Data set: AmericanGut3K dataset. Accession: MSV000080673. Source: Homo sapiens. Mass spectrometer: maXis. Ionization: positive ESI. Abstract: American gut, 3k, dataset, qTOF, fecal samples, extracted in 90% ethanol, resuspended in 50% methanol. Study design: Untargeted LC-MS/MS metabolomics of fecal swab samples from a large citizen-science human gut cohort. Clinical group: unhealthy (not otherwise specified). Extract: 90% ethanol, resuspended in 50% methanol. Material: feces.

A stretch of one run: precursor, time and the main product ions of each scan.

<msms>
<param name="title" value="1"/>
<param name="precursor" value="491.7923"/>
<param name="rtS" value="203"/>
<mz_values>89.0595 133.0850 144.0760 166.0904 177.1108 188.1017 210.1162 232.1285 483.2777 483.7798</mz_values>
<intensity_values>1.00 0.79 0.33 0.43 0.49 0.43 0.28 0.41 0.89 0.39</intensity_values>
</msms>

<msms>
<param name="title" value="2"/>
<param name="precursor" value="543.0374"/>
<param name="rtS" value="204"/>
<mz_values>265.0018 266.0099 268.0078 276.0047 293.9876 311.9969 355.9699 356.9741 357.9673 543.0366</mz_values>
<intensity_values>0.11 0.23 0.11 0.09 0.20 0.23 1.00 0.27 0.53 0.39</intensity_values>
</msms>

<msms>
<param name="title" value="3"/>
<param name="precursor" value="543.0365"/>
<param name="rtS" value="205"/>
<mz_values>265.0031 266.0105 268.0079 293.9868 311.9974 355.9692 356.9741 357.9670 358.9728 543.0361</mz_values>
<intensity_values>0.10 0.19 0.08 0.15 0.19 1.00 0.27 0.37 0.10 0.32</intensity_values>
</msms>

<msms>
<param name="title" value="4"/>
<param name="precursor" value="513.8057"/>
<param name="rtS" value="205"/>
<mz_values>89.0591 133.0843 166.0911 177.1100 210.1166 221.1371 232.1296 254.1439 505.2932 505.7937</mz_values>
<intensity_values>1.00 0.80 0.26 0.54 0.38 0.26 0.27 0.26 0.74 0.41</intensity_values>
</msms>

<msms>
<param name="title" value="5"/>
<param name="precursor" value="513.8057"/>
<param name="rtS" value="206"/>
<mz_values>89.0592 133.0844 144.0743 177.1126 188.1030 210.1148 502.8150 505.2922 505.7950 513.8019</mz_values>
<intensity_values>1.00 0.95 0.33 0.58 0.34 0.42 0.34 1.00 0.52 0.47</intensity_values>
</msms>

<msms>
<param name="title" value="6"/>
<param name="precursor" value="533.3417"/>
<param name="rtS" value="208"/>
<mz_values>89.0582 133.0842 166.0881 177.1117 232.1285 524.8273 525.3284 527.3032 527.8060 531.2852</mz_values>
<intensity_values>0.79 1.00 0.28 0.62 0.24 0.46 0.35 0.70 0.24 0.33</intensity_values>
</msms>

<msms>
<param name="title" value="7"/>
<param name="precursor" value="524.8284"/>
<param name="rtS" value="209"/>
<mz_values>89.0589 133.0853 177.1113 188.1039 199.1248 221.1375 243.1515 265.1654 516.3129 523.2763</mz_values>
<intensity_values>0.95 1.00 0.83 0.29 0.23 0.33 0.16 0.20 0.20 0.16</intensity_values>
</msms>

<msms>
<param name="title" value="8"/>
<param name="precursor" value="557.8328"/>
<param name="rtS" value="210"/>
<mz_values>89.0592 133.0847 177.1111 232.1296 254.1426 546.8400 549.3181 549.8204 555.3559 557.8322</mz_values>
<intensity_values>0.70 0.66 0.53 0.43 0.22 0.28 0.68 0.45 0.19 1.00</intensity_values>
</msms>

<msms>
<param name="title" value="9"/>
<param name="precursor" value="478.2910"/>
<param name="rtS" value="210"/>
<mz_values>137.0950 154.1227 172.1321 173.1366 335.1953</mz_values>
<intensity_values>0.05 0.15 1.00 0.14 0.04</intensity_values>
</msms>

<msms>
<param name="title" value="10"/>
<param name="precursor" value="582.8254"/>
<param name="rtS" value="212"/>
<mz_values>89.0590 133.0852 177.1119 571.3364 571.8344 572.3351 579.8439 580.3392 580.8487 582.8275</mz_values>
<intensity_values>0.21 0.20 0.11 0.28 0.12 0.09 0.39 0.23 0.09 1.00</intensity_values>
</msms>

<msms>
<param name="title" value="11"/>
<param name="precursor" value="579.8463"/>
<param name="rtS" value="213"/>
<mz_values>89.0598 133.0850 177.1111 232.1289 568.8501 569.3553 571.3336 571.8325 577.3684 579.8456</mz_values>
<intensity_values>0.86 0.73 0.45 0.28 0.31 0.27 0.80 0.45 0.29 1.00</intensity_values>
</msms>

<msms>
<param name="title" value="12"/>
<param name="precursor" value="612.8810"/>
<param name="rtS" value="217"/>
<mz_values>89.0592 133.0843 144.0767 177.1114 221.1370 344.1711 468.2479 593.3331 611.3398 612.8802</mz_values>
<intensity_values>0.69 1.00 0.16 0.36 0.27 0.23 0.47 0.26 0.58 0.16</intensity_values>
</msms>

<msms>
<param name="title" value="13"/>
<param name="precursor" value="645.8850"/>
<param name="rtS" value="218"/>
<mz_values>89.0592 133.0854 177.1105 634.8955 635.3942 637.3775 637.8804 643.4080 643.8975 645.8855</mz_values>
<intensity_values>0.51 0.42 0.22 0.16 0.22 0.31 0.14 0.37 0.20 1.00</intensity_values>
</msms>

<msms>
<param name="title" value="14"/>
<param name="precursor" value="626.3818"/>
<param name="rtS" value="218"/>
<mz_values>89.0592 133.0850 177.1113 199.1238 221.1380 243.1511 265.1637 623.0337 623.8656 624.0338</mz_values>
<intensity_values>0.52 0.74 0.46 0.25 0.28 0.18 0.16 1.00 0.08 0.33</intensity_values>
</msms>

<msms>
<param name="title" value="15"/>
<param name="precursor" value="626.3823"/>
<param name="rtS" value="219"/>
<mz_values>89.0593 133.0852 177.1097 199.1234 221.1367 245.9380 247.9300 541.0063 623.0315 624.0397</mz_values>
<intensity_values>0.09 0.16 0.15 0.07 0.07 0.05 0.06 0.07 1.00 0.20</intensity_values>
</msms>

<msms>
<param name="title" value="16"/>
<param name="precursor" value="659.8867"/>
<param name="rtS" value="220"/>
<mz_values>89.0590 133.0852 177.1095 188.1031 199.1259 210.1170 221.1363 243.1499 265.1622 656.3523</mz_values>
<intensity_values>0.75 1.00 0.53 0.26 0.15 0.29 0.21 0.13 0.16 0.18</intensity_values>
</msms>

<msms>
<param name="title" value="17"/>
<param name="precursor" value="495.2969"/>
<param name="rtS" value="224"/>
<mz_values>89.0588 396.3254 397.3288 414.3359 415.3400 416.3440 495.2958</mz_values>
<intensity_values>0.04 0.58 0.18 1.00 0.23 0.04 0.16</intensity_values>
</msms>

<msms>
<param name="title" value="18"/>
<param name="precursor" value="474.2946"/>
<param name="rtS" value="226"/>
<mz_values>89.0581 124.0797 133.0841 155.0987 313.1915 331.2007 332.2021 348.2049 472.2769 474.2979</mz_values>
<intensity_values>0.11 0.06 0.13 0.12 0.09 0.29 0.10 0.08 0.08 1.00</intensity_values>
</msms>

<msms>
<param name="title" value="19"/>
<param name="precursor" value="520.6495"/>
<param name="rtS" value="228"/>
<mz_values>89.0592 102.0674 124.0803 133.0851 146.0929 155.0982 177.1112 199.1237 210.1153 221.1384</mz_values>
<intensity_values>1.00 0.13 0.30 0.93 0.29 0.37 0.84 0.23 0.14 0.29</intensity_values>
</msms>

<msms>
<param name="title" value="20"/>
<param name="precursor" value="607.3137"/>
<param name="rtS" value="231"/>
<mz_values>89.0600 133.0831 180.1017 287.1426 303.1679 315.1302 317.1493 318.1485 482.2320 607.3227</mz_values>
<intensity_values>0.13 0.10 0.26 0.08 0.14 0.11 1.00 0.30 0.11 0.63</intensity_values>
</msms>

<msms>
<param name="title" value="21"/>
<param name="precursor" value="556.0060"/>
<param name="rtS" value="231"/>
<mz_values>89.0595 124.0794 133.0853 146.0945 164.1056 177.1107 188.1044 199.1239 215.1263 221.1382</mz_values>
<intensity_values>1.00 0.28 0.89 0.16 0.16 0.76 0.26 0.27 0.24 0.38</intensity_values>
</msms>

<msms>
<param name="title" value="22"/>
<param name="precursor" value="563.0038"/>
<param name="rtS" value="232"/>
<mz_values>80.0551 89.0595 102.0672 124.0791 133.0850 146.0917 155.0985 177.1116 199.1266 221.1356</mz_values>
<intensity_values>0.14 0.65 0.18 0.23 1.00 0.17 0.32 0.65 0.25 0.35</intensity_values>
</msms>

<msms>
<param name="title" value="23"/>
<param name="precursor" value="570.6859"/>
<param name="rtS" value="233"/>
<mz_values>80.0541 89.0593 133.0850 155.0981 166.0883 177.1111 188.1044 199.1275 221.1328 243.1507</mz_values>
<intensity_values>0.27 0.73 1.00 0.27 0.27 0.87 0.35 0.29 0.22 0.25</intensity_values>
</msms>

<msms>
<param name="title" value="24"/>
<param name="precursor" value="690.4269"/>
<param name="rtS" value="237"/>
<mz_values>89.0588 117.0907 133.0886 215.1250 216.1360 223.1702 309.1786 612.6940 688.4113 690.4289</mz_values>
<intensity_values>0.11 0.08 0.09 0.56 0.13 0.09 0.09 0.09 0.10 1.00</intensity_values>
</msms>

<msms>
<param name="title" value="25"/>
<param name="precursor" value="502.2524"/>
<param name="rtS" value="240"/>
<mz_values>89.0585 102.0682 133.0860 146.0924 177.1123 345.1436 346.1465 363.1562 500.2804 502.2555</mz_values>
<intensity_values>0.33 0.07 0.11 0.12 0.11 1.00 0.20 0.07 0.10 0.22</intensity_values>
</msms>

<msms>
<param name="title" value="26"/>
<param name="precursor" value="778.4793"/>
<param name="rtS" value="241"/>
<mz_values>89.0595 133.0847 215.1282 233.8203 259.1534 303.1708 383.1921 411.2249 776.3909 778.4814</mz_values>
<intensity_values>0.12 0.29 0.84 0.13 0.22 0.28 0.13 0.19 0.17 1.00</intensity_values>
</msms>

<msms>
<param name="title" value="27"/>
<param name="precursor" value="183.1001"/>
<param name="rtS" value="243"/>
<mz_values>95.0824 123.0812 136.1206 137.1284 141.9601 155.1113 156.1362 163.9342 166.0396 183.0986</mz_values>
<intensity_values>0.04 0.04 0.04 0.04 0.11 0.04 0.09 0.04 0.04 1.00</intensity_values>
</msms>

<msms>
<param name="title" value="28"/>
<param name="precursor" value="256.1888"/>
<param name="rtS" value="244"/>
<mz_values>137.0935 154.1215 155.1246 194.1516 195.1541 236.0915 237.1470 239.1481 254.1393 256.1863</mz_values>
<intensity_values>0.07 1.00 0.11 0.07 0.27 0.07 0.06 0.16 0.08 0.50</intensity_values>
</msms>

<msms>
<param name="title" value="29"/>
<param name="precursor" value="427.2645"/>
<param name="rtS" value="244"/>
<mz_values>117.0890 126.0922 185.1007 311.1689 365.1566 417.2224 424.2938 425.1751 425.2193 427.2655</mz_values>
<intensity_values>0.22 0.12 0.10 0.10 0.16 0.10 0.12 0.58 0.24 1.00</intensity_values>
</msms>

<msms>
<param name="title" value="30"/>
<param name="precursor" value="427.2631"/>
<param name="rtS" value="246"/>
<mz_values>128.0685 197.0925 389.2386 409.2428 410.2911 411.2321 425.1786 425.2492 425.3010 427.2654</mz_values>
<intensity_values>0.11 0.10 0.09 0.12 0.10 0.09 0.18 0.09 0.10 1.00</intensity_values>
</msms>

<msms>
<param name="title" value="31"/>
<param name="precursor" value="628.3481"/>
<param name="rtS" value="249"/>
<mz_values>177.1119 182.1172 199.1298 206.1512 582.3450 583.3444 592.3323 610.3427 611.3409 628.3495</mz_values>
<intensity_values>0.07 0.14 0.06 0.12 0.13 0.08 0.09 0.35 0.11 1.00</intensity_values>
</msms>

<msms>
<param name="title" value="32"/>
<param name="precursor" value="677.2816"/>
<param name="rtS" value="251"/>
<mz_values>80.0539 133.0853 199.1341 257.1302 490.1985 491.1976 552.1958 659.3545 674.4334 677.2809</mz_values>
<intensity_values>0.20 0.15 0.21 0.18 0.31 0.17 0.24 0.15 0.37 1.00</intensity_values>
</msms>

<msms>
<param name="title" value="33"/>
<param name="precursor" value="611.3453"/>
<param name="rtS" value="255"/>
<mz_values>150.0899 168.1015 169.1074 233.1612 275.1735 293.1851 294.1873 301.1529 302.1610 611.3456</mz_values>
<intensity_values>0.42 0.54 0.10 0.08 0.31 1.00 0.20 0.20 0.13 0.79</intensity_values>
</msms>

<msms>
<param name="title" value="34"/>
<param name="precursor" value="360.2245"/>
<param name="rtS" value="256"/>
<mz_values>97.0630 109.0627 189.1270 267.1709 295.2050 313.2164 314.2187 341.2127 342.2070 360.2245</mz_values>
<intensity_values>0.34 0.27 0.11 0.14 0.42 0.87 0.29 0.20 0.11 1.00</intensity_values>
</msms>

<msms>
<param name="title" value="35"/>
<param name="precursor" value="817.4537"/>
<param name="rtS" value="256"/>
<mz_values>295.2090 296.2048 313.2153 314.2218 341.2109 359.2213 360.2266 361.2267 441.2250 459.2372</mz_values>
<intensity_values>0.07 0.04 0.12 0.04 0.08 1.00 0.21 0.04 0.08 0.04</intensity_values>
</msms>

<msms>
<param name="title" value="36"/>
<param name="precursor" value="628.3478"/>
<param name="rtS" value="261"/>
<mz_values>166.1202 411.2146 412.2183 439.2050 564.3370 592.3232 593.3300 610.3399 611.3405 628.3439</mz_values>
<intensity_values>0.15 0.34 0.14 0.10 0.08 0.43 0.15 1.00 0.39 0.23</intensity_values>
</msms>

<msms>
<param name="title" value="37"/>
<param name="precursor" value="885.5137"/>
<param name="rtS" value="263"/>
<mz_values>343.1638 436.2177 508.2529 510.2595 635.3453 636.3504 760.4293 761.4194 883.5056 885.5135</mz_values>
<intensity_values>0.30 0.09 0.07 0.09 0.27 0.13 0.20 0.08 0.21 1.00</intensity_values>
</msms>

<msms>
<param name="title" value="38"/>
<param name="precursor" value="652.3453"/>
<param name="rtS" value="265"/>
<mz_values>89.0613 176.8507 217.1353 254.1215 495.2604 632.3162 649.3428 650.3288 650.6924 652.3409</mz_values>
<intensity_values>0.17 0.08 0.09 0.08 0.10 0.09 0.11 0.51 0.10 1.00</intensity_values>
</msms>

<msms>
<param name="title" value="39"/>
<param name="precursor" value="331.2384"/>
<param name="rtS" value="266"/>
<mz_values>133.0989 135.1186 138.0116 150.1232 178.1187 185.1271 206.1553 255.1678 271.2053 331.2365</mz_values>
<intensity_values>0.09 0.09 0.09 0.09 0.09 0.09 0.29 0.08 0.07 1.00</intensity_values>
</msms>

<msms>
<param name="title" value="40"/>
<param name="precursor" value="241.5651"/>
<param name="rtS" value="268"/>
<mz_values>90.0652 97.1015 142.0667 165.9820 173.0715 181.0612 188.0727 189.0757 190.0311 191.0370</mz_values>
<intensity_values>0.09 0.09 0.51 0.09 0.26 0.09 0.13 0.09 1.00 0.36</intensity_values>
</msms>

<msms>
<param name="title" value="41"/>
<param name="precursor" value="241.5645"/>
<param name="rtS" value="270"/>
<mz_values>101.0046 120.0441 142.0317 142.0688 173.0693 178.0328 188.0722 190.0320 192.0314 211.0913</mz_values>
<intensity_values>0.35 0.12 0.13 0.76 0.28 0.09 1.00 0.85 0.11 0.09</intensity_values>
</msms>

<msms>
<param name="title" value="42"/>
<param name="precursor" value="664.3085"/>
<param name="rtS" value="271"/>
<mz_values>137.0966 225.0707 378.2365 396.3036 478.1960 482.6889 487.2015 661.2973 662.3980 664.3134</mz_values>
<intensity_values>0.16 0.08 0.07 0.08 0.09 0.08 0.08 0.10 0.14 1.00</intensity_values>
</msms>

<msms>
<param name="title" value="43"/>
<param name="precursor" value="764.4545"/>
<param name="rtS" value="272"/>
<mz_values>251.0867 258.1593 258.1941 343.1632 565.3693 577.3050 682.2878 735.4594 762.4439 764.4592</mz_values>
<intensity_values>0.15 0.28 0.11 0.23 0.16 0.12 0.16 0.12 0.38 1.00</intensity_values>
</msms>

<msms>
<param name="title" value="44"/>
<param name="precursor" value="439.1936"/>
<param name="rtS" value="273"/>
<mz_values>131.0847 159.0791 237.1281 379.1793 419.2447 437.1903 437.2547 437.2869 437.3478 439.1953</mz_values>
<intensity_values>0.18 0.14 0.13 0.14 0.13 0.16 0.30 0.13 0.20 1.00</intensity_values>
</msms>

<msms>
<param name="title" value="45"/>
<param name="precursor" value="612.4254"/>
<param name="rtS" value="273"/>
<mz_values>89.0617 124.0805 133.0870 183.1399 221.1395 435.2211 441.3220 577.4019 594.3891 612.4241</mz_values>
<intensity_values>0.10 0.09 0.10 0.12 0.06 0.06 0.05 0.06 0.07 1.00</intensity_values>
</msms>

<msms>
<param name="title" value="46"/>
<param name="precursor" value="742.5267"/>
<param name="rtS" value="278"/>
<mz_values>299.2346 345.2427 361.2391 363.2519 364.2560 379.2969 383.2164 385.2364 386.2372 401.2305</mz_values>
<intensity_values>0.13 0.27 0.16 1.00 0.28 0.12 0.27 0.63 0.12 0.14</intensity_values>
</msms>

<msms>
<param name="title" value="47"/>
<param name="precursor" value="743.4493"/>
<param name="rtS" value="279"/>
<mz_values>345.2401 361.2354 363.2529 383.2189 384.2233 385.2324 386.2372 401.2295 402.2364 743.4485</mz_values>
<intensity_values>0.11 0.14 0.24 1.00 0.33 0.41 0.11 0.59 0.13 0.22</intensity_values>
</msms>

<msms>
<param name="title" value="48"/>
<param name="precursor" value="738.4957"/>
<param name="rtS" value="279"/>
<mz_values>297.2219 315.2298 343.2268 361.2366 362.2403 363.2511 378.2631 379.2919 383.2194 401.2287</mz_values>
<intensity_values>0.35 0.23 0.50 1.00 0.24 0.26 0.18 0.20 0.41 0.15</intensity_values>
</msms>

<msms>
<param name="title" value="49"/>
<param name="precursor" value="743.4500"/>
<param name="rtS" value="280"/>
<mz_values>343.2262 345.2382 361.2373 362.2391 383.2187 384.2229 385.2377 401.2296 402.2332 743.4545</mz_values>
<intensity_values>0.07 0.05 0.06 0.05 1.00 0.21 0.26 0.52 0.11 0.17</intensity_values>
</msms>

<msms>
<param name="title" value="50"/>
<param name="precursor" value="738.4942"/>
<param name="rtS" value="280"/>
<mz_values>297.2190 315.2308 343.2271 344.2278 361.2366 362.2392 363.2469 378.2607 383.2173 401.2294</mz_values>
<intensity_values>0.18 0.29 0.42 0.13 1.00 0.16 0.10 0.16 0.42 0.27</intensity_values>
</msms>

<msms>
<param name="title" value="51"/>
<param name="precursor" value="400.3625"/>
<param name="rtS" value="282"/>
<mz_values>398.3413</mz_values>
<intensity_values>1.00</intensity_values>
</msms>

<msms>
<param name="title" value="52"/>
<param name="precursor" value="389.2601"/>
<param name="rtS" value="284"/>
<mz_values>97.0640 109.0642 323.2350 324.2404 333.2213 351.2297 352.2340 369.2423 370.2453 387.2534</mz_values>
<intensity_values>0.14 0.12 0.31 0.09 0.07 0.22 0.07 1.00 0.31 0.65</intensity_values>
</msms>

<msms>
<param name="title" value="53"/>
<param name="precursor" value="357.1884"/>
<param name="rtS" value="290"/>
<mz_values>179.1419 185.1276 187.0586 264.2103 339.1768 339.2216 355.1104 355.1291 355.2497 357.1867</mz_values>
<intensity_values>0.05 0.05 0.05 0.05 0.05 0.07 0.05 0.06 0.16 1.00</intensity_values>
</msms>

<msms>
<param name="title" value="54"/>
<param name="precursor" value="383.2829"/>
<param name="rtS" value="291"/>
<mz_values>171.1370 172.1407 365.2525</mz_values>
<intensity_values>1.00 0.11 0.15</intensity_values>
</msms>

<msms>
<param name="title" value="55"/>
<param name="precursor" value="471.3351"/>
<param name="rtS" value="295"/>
<mz_values>89.0596 133.0851 171.1369 172.1401 453.3048 454.3084 471.3349</mz_values>
<intensity_values>0.03 0.03 1.00 0.10 0.18 0.06 0.05</intensity_values>
</msms>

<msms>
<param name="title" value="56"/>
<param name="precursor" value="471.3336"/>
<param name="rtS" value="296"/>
<mz_values>133.0880 171.1367 172.1409 453.3055 454.3128 469.2051</mz_values>
<intensity_values>0.05 1.00 0.13 0.17 0.07 0.05</intensity_values>
</msms>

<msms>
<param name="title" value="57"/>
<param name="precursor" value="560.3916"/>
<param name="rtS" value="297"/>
<mz_values>89.0589 133.0855 171.1371 172.1408 541.3586 542.3608 558.3838</mz_values>
<intensity_values>0.05 0.04 1.00 0.10 0.22 0.05 0.41</intensity_values>
</msms>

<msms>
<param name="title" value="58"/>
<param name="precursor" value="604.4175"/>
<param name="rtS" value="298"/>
<mz_values>89.0593 133.0843 171.1370 172.1399 585.3837 586.3881 602.4110 604.4175</mz_values>
<intensity_values>0.05 0.07 1.00 0.11 0.19 0.06 0.56 0.03</intensity_values>
</msms>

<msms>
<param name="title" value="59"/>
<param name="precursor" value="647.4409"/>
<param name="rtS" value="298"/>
<mz_values>89.0592 133.0846 171.1371 172.1400 629.4083 630.4172 647.4417</mz_values>
<intensity_values>0.05 0.08 1.00 0.12 0.10 0.04 0.20</intensity_values>
</msms>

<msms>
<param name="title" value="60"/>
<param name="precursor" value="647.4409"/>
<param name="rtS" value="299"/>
<mz_values>89.0595 133.0851 171.1370 172.1399 177.1091 629.4105 630.4146 647.4396</mz_values>
<intensity_values>0.04 0.07 1.00 0.09 0.03 0.10 0.04 0.17</intensity_values>
</msms>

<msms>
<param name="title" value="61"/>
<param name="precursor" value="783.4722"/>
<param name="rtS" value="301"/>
<mz_values>89.0578 133.0841 171.1371 172.1410 173.1455 639.3608 779.5171 780.5115 781.3085 783.4734</mz_values>
<intensity_values>0.01 0.01 0.08 0.03 0.01 0.01 0.07 0.02 0.01 1.00</intensity_values>
</msms>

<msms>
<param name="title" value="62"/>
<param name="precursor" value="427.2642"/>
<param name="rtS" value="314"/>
<mz_values>216.0613 254.2484 285.2413 286.2442 365.2066 408.2509 409.2553 427.2628</mz_values>
<intensity_values>0.06 0.08 1.00 0.26 0.10 0.26 0.07 0.13</intensity_values>
</msms>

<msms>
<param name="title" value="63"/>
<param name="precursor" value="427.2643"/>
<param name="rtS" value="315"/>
<mz_values>216.0598 254.2470 285.2413 286.2481 365.2089 408.2496 409.2543 427.2661</mz_values>
<intensity_values>0.07 0.06 1.00 0.17 0.11 0.20 0.06 0.07</intensity_values>
</msms>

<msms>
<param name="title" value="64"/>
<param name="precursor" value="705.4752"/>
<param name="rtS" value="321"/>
<mz_values>337.2531 339.2616 355.2610 356.2662 357.2782 358.2816 373.2746 374.2802 375.2888 376.2923</mz_values>
<intensity_values>0.15 0.05 0.28 0.10 1.00 0.24 0.28 0.06 0.05 0.05</intensity_values>
</msms>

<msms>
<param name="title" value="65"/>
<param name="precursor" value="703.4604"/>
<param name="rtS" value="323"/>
<mz_values>157.1006 225.1642 319.2393 337.2523 338.2549 355.2621 356.2634 357.2773 373.2729 374.2747</mz_values>
<intensity_values>0.06 0.07 0.07 0.49 0.13 1.00 0.36 0.38 1.00 0.29</intensity_values>
</msms>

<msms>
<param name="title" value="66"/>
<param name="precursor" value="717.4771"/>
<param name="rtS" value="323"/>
<mz_values>177.1231 215.1833 337.2512 338.2563 355.2604 356.2646 357.2760 373.2747 374.2762 375.2845</mz_values>
<intensity_values>0.06 0.08 0.30 0.09 1.00 0.12 0.18 0.91 0.28 0.09</intensity_values>
</msms>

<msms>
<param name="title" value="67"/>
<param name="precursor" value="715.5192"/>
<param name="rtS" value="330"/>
<mz_values>117.0906 175.1318 176.1318 233.1756 291.2148 297.1819 371.1631 407.3047 713.3235 715.5264</mz_values>
<intensity_values>0.98 1.00 0.42 0.44 0.39 0.34 0.30 0.24 0.21 0.54</intensity_values>
</msms>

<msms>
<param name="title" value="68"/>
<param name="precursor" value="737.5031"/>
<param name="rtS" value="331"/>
<mz_values>157.0975 297.1804 319.1616 439.2087 599.3447 679.3016 734.3630 734.4609 735.4651 737.5040</mz_values>
<intensity_values>0.02 0.03 0.03 0.02 0.02 0.02 0.02 0.03 0.02 1.00</intensity_values>
</msms>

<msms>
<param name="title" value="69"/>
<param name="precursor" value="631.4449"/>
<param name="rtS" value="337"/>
<mz_values>89.0594 133.0867 199.1687 200.1719 331.2478 613.4154 614.4193 628.4928 631.4470</mz_values>
<intensity_values>0.10 0.09 1.00 0.15 0.03 0.17 0.06 0.03 0.24</intensity_values>
</msms>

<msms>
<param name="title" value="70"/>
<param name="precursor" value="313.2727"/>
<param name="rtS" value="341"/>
<mz_values>89.0630 97.0655 139.0749 143.0828 155.1415 254.2297 269.2167 308.6797 310.1927 313.2745</mz_values>
<intensity_values>0.08 0.07 0.07 0.07 0.07 0.09 0.07 0.08 0.09 1.00</intensity_values>
</msms>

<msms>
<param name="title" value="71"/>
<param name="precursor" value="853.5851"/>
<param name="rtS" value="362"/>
<mz_values>117.0695 117.0901 133.0852 171.1153 437.2434 793.3820 849.5507 849.6236 851.4328 853.5881</mz_values>
<intensity_values>0.02 0.02 0.03 0.02 0.02 0.02 0.02 0.04 0.03 1.00</intensity_values>
</msms>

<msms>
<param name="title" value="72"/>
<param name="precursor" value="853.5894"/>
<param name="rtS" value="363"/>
<mz_values>121.0634 131.0847 177.1141 615.3438 794.3549 795.4395 850.5436 850.5934 851.4881 853.5884</mz_values>
<intensity_values>0.02 0.02 0.02 0.02 0.02 0.02 0.02 0.02 0.02 1.00</intensity_values>
</msms>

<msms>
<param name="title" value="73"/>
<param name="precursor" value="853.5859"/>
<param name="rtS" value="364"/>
<mz_values>89.0580 133.0855 177.1092 247.2048 849.5312 849.6336 850.0314 850.5536 851.5212 853.5879</mz_values>
<intensity_values>0.04 0.05 0.04 0.05 0.04 0.04 0.05 0.06 0.06 1.00</intensity_values>
</msms>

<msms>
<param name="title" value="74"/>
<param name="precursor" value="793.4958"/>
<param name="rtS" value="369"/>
<mz_values>89.0592 133.0852 177.1123 227.1996 228.2025 291.2314 790.5544 790.9980 791.5007 791.5553</mz_values>
<intensity_values>0.19 0.21 0.09 1.00 0.18 0.08 0.47 0.35 0.35 0.22</intensity_values>
</msms>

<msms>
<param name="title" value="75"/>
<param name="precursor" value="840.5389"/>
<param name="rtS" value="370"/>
<mz_values>133.0854 227.2001 228.2026 639.3583 836.5914 837.5029 838.0038 838.5095 839.0062 840.5385</mz_values>
<intensity_values>0.01 0.04 0.03 0.02 0.02 0.06 0.04 0.02 0.01 1.00</intensity_values>
</msms>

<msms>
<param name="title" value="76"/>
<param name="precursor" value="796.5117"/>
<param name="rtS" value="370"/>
<mz_values>133.0850 177.1110 227.2005 228.2018 595.3298 792.5593 793.4775 793.9775 794.4755 796.5127</mz_values>
<intensity_values>0.02 0.02 0.02 0.02 0.02 0.02 0.07 0.07 0.03 1.00</intensity_values>
</msms>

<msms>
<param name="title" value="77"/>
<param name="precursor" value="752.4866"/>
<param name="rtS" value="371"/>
<mz_values>89.0591 133.0852 177.1114 221.1369 227.1997 551.3058 749.4537 749.9525 750.4550 752.4868</mz_values>
<intensity_values>0.02 0.03 0.02 0.02 0.02 0.02 0.06 0.05 0.03 1.00</intensity_values>
</msms>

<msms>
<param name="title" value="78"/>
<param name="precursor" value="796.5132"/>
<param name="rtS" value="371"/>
<mz_values>133.0849 227.2004 228.2031 595.3305 792.5610 793.4795 793.9785 794.4794 796.5121</mz_values>
<intensity_values>0.02 0.03 0.02 0.03 0.02 0.03 0.03 0.02 1.00</intensity_values>
</msms>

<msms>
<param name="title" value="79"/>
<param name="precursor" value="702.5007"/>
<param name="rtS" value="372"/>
<mz_values>89.0593 133.0850 177.1120 227.1997 228.2030 685.4741 686.4795 702.5014</mz_values>
<intensity_values>0.06 0.07 0.03 1.00 0.14 0.09 0.04 0.57</intensity_values>
</msms>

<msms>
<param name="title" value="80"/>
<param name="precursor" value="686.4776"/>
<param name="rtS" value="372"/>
<mz_values>89.0592 133.0850 177.1107 227.1996 228.2029 686.4775</mz_values>
<intensity_values>0.06 0.07 0.04 1.00 0.15 0.05</intensity_values>
</msms>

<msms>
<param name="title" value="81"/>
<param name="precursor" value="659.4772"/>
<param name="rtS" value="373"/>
<mz_values>89.0593 133.0849 227.1997 228.2028 641.4485 642.4496 659.4775</mz_values>
<intensity_values>0.05 0.08 1.00 0.16 0.10 0.04 0.18</intensity_values>
</msms>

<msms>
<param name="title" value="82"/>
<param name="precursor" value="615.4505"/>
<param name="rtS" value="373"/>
<mz_values>89.0591 133.0850 227.1996 228.2030 597.4210 598.4240 615.4500</mz_values>
<intensity_values>0.05 0.06 1.00 0.16 0.13 0.05 0.15</intensity_values>
</msms>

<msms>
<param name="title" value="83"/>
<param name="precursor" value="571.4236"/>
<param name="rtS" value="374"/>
<mz_values>89.0593 133.0849 177.1115 227.1995 228.2030 553.3946 554.3970 571.4235</mz_values>
<intensity_values>0.05 0.05 0.03 1.00 0.16 0.22 0.06 0.14</intensity_values>
</msms>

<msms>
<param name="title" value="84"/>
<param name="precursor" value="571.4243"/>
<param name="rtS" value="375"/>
<mz_values>89.0593 133.0849 227.1997 228.2030 553.3945 554.3980 571.4248</mz_values>
<intensity_values>0.03 0.04 1.00 0.15 0.16 0.05 0.10</intensity_values>
</msms>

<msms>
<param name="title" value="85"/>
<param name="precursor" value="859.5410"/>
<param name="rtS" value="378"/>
<mz_values>89.0597 133.0849 247.2033 291.2367 773.4305 855.5880 856.5898 857.0342 857.5889 859.5422</mz_values>
<intensity_values>0.02 0.03 0.02 0.01 0.01 0.07 0.04 0.01 0.01 1.00</intensity_values>
</msms>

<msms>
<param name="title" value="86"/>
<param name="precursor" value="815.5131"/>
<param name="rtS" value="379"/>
<mz_values>89.0593 133.0841 811.4136 811.5065 811.5680 812.4327 812.5182 812.5648 813.5054 815.5150</mz_values>
<intensity_values>0.03 0.05 0.07 0.03 0.06 0.03 0.03 0.06 0.02 1.00</intensity_values>
</msms>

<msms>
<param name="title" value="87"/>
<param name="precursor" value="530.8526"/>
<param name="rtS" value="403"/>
<mz_values>89.0591 133.0842 154.1215 255.2319 256.2323 522.3394 528.4061 529.3013 529.3329 530.8517</mz_values>
<intensity_values>0.17 0.12 0.12 1.00 0.27 0.07 0.06 0.06 0.08 0.13</intensity_values>
</msms>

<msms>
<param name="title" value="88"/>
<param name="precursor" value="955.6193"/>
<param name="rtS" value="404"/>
<mz_values>89.0587 133.0851 255.2316 256.2345 257.2379 951.6701 952.6721 953.5105 953.6740 955.6205</mz_values>
<intensity_values>0.02 0.03 0.15 0.09 0.02 0.10 0.05 0.01 0.01 1.00</intensity_values>
</msms>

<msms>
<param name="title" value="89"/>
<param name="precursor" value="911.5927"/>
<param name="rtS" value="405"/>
<mz_values>89.0599 133.0855 255.2311 256.2337 257.2368 907.6391 908.6473 909.4581 909.6407 911.5934</mz_values>
<intensity_values>0.01 0.01 0.10 0.07 0.01 0.07 0.04 0.01 0.01 1.00</intensity_values>
</msms>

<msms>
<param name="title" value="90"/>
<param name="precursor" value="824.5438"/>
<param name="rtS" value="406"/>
<mz_values>255.2319 256.2336 595.3303 820.5938 824.5439</mz_values>
<intensity_values>0.03 0.02 0.03 0.03 1.00</intensity_values>
</msms>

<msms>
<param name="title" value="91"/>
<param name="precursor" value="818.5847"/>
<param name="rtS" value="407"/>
<mz_values>89.0592 133.0855 177.1113 255.2311 256.2343 801.5575 818.5854</mz_values>
<intensity_values>0.06 0.06 0.03 1.00 0.18 0.08 0.94</intensity_values>
</msms>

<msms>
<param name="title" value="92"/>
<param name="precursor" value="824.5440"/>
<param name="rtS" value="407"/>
<mz_values>255.2302 256.2344 595.3312 820.5906 821.5963 824.5435</mz_values>
<intensity_values>0.03 0.02 0.02 0.03 0.01 1.00</intensity_values>
</msms>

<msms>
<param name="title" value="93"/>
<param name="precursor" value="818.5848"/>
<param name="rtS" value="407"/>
<mz_values>89.0589 133.0851 177.1105 255.2310 256.2346 801.5583 802.5649 818.5859</mz_values>
<intensity_values>0.06 0.08 0.04 1.00 0.18 0.07 0.03 0.95</intensity_values>
</msms>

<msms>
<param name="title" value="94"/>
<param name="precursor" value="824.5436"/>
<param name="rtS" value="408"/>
<mz_values>255.2307 256.2335 595.3270 820.5886 824.5441</mz_values>
<intensity_values>0.03 0.04 0.02 0.02 1.00</intensity_values>
</msms>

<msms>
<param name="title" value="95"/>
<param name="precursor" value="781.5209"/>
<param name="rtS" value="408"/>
<mz_values>779.5138 781.5207</mz_values>
<intensity_values>1.00 0.11</intensity_values>
</msms>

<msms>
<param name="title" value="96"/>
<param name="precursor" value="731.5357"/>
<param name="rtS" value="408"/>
<mz_values>89.0594 133.0856 177.1113 255.2310 256.2344 713.5051 714.5101 731.5349</mz_values>
<intensity_values>0.05 0.06 0.03 1.00 0.17 0.12 0.04 0.36</intensity_values>
</msms>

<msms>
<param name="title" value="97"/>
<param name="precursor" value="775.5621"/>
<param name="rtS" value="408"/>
<mz_values>89.0593 133.0847 255.2310 256.2343 757.5302 775.5629</mz_values>
<intensity_values>0.05 0.07 1.00 0.17 0.06 0.23</intensity_values>
</msms>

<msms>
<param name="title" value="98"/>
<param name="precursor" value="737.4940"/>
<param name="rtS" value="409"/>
<mz_values>735.4876 737.4943</mz_values>
<intensity_values>1.00 0.10</intensity_values>
</msms>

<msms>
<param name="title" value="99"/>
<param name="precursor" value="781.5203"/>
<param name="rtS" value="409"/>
<mz_values>779.5139 781.5204</mz_values>
<intensity_values>1.00 0.11</intensity_values>
</msms>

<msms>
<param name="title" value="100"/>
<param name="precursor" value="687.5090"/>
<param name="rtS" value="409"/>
<mz_values>89.0593 133.0852 255.2309 256.2344 669.4789 670.4832 687.5093</mz_values>
<intensity_values>0.05 0.05 1.00 0.18 0.14 0.05 0.29</intensity_values>
</msms>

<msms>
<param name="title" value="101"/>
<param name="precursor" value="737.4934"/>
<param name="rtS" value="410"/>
<mz_values>735.4874 737.4938</mz_values>
<intensity_values>1.00 0.10</intensity_values>
</msms>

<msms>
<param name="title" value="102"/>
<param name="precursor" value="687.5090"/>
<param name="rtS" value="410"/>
<mz_values>89.0594 133.0848 255.2310 256.2345 669.4787 670.4815 687.5094</mz_values>
<intensity_values>0.04 0.06 1.00 0.18 0.12 0.05 0.27</intensity_values>
</msms>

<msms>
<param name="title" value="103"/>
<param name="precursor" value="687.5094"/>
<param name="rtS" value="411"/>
<mz_values>89.0596 133.0848 255.2307 256.2338 669.4794 670.4810 687.5090</mz_values>
<intensity_values>0.05 0.05 1.00 0.18 0.09 0.04 0.21</intensity_values>
</msms>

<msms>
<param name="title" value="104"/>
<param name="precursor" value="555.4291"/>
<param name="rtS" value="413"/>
<mz_values>133.0854 255.2312 256.2346 537.4001 538.4020 555.4301</mz_values>
<intensity_values>0.03 1.00 0.18 0.17 0.05 0.08</intensity_values>
</msms>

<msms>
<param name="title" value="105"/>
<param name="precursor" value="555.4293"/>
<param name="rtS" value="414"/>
<mz_values>255.2309 256.2345 537.3991 538.4034 555.4293</mz_values>
<intensity_values>1.00 0.16 0.16 0.05 0.07</intensity_values>
</msms>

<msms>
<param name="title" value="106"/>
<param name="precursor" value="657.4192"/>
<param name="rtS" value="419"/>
<mz_values>89.0599 133.0862 199.1335 200.1374 215.1251 403.1986 503.2861 519.2777 520.2855 657.4219</mz_values>
<intensity_values>0.05 0.04 0.22 0.05 0.07 0.08 0.24 0.25 0.05 1.00</intensity_values>
</msms>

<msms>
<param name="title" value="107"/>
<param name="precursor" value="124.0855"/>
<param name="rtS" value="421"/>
<mz_values>78.0327 80.0483 106.0275 124.0869</mz_values>
<intensity_values>0.07 0.06 0.05 1.00</intensity_values>
</msms>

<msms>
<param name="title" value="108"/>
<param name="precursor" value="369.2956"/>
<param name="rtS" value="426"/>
<mz_values>86.0956 93.0694 97.1014 109.0971 112.1180 191.1629 239.1691 259.2425 367.3255 369.2971</mz_values>
<intensity_values>0.04 0.03 0.03 0.03 0.04 0.04 0.03 0.04 0.04 1.00</intensity_values>
</msms>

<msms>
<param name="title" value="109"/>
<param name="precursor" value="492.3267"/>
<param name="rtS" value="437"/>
<mz_values>89.0598 133.0844 171.1403 196.1339 214.1414 283.2621 284.2701 285.2684 489.3220 490.3878</mz_values>
<intensity_values>0.16 0.07 0.08 0.09 0.11 1.00 0.23 0.07 0.06 0.61</intensity_values>
</msms>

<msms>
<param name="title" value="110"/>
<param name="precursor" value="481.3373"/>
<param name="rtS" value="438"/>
<mz_values>87.0428 89.0599 133.0844 177.1121 221.1375 283.2617 284.2661 285.2658 479.3418</mz_values>
<intensity_values>0.04 0.19 0.22 0.11 0.04 1.00 0.19 0.04 0.04</intensity_values>
</msms>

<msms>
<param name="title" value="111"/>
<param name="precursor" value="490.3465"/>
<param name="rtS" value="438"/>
<mz_values>89.0597 133.0866 177.1121 214.1438 283.2621 284.2678 377.2101 488.2972</mz_values>
<intensity_values>0.06 0.05 0.03 0.05 1.00 0.11 0.03 0.04</intensity_values>
</msms>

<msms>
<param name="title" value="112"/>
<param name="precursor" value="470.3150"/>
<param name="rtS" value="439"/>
<mz_values>89.0587 95.0836 109.1032 133.0850 188.1011 239.2346 254.1462 283.2615 284.2655 470.3148</mz_values>
<intensity_values>0.17 0.05 0.03 0.03 0.03 0.08 0.04 1.00 0.28 0.18</intensity_values>
</msms>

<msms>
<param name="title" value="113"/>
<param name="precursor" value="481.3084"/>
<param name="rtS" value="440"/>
<mz_values>89.0600 124.0786 133.0851 177.1101 239.2345 283.2623 284.2661 309.1879 479.3338 481.3063</mz_values>
<intensity_values>0.09 0.02 0.11 0.09 0.02 0.51 0.10 0.02 0.03 1.00</intensity_values>
</msms>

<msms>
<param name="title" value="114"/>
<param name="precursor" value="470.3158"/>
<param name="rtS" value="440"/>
<mz_values>89.0598 133.0831 166.0886 239.2385 265.1690 283.2625 284.2657 377.2102 467.5442 470.3144</mz_values>
<intensity_values>0.04 0.08 0.07 0.06 0.04 1.00 0.15 0.06 0.04 0.12</intensity_values>
</msms>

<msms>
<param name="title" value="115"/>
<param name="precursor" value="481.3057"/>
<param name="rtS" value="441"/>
<mz_values>89.0579 177.1115 199.1243 210.1149 283.2614 284.2665 319.3084 447.4000 479.3364 481.3064</mz_values>
<intensity_values>0.02 0.06 0.02 0.01 0.32 0.03 0.02 0.02 0.04 1.00</intensity_values>
</msms>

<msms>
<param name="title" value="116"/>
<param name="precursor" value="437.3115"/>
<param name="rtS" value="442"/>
<mz_values>83.0883 89.0587 133.0841 134.0872 174.0716 175.0928 177.1123 283.2636 284.2679 434.7700</mz_values>
<intensity_values>0.07 0.21 0.25 0.06 0.08 0.07 0.09 1.00 0.23 0.06</intensity_values>
</msms>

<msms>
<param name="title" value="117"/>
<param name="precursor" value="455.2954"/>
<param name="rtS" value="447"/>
<mz_values>95.0830 118.0944 149.0950 154.1239 187.1347 311.2636 411.8124 417.3405 436.3483 455.2967</mz_values>
<intensity_values>0.11 0.05 0.07 0.05 0.07 0.06 0.06 0.06 0.08 1.00</intensity_values>
</msms>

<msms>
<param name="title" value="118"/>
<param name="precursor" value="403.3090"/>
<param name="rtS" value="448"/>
<mz_values>120.0793 165.0818 166.0858 283.2624 284.2639</mz_values>
<intensity_values>0.11 0.03 0.08 1.00 0.18</intensity_values>
</msms>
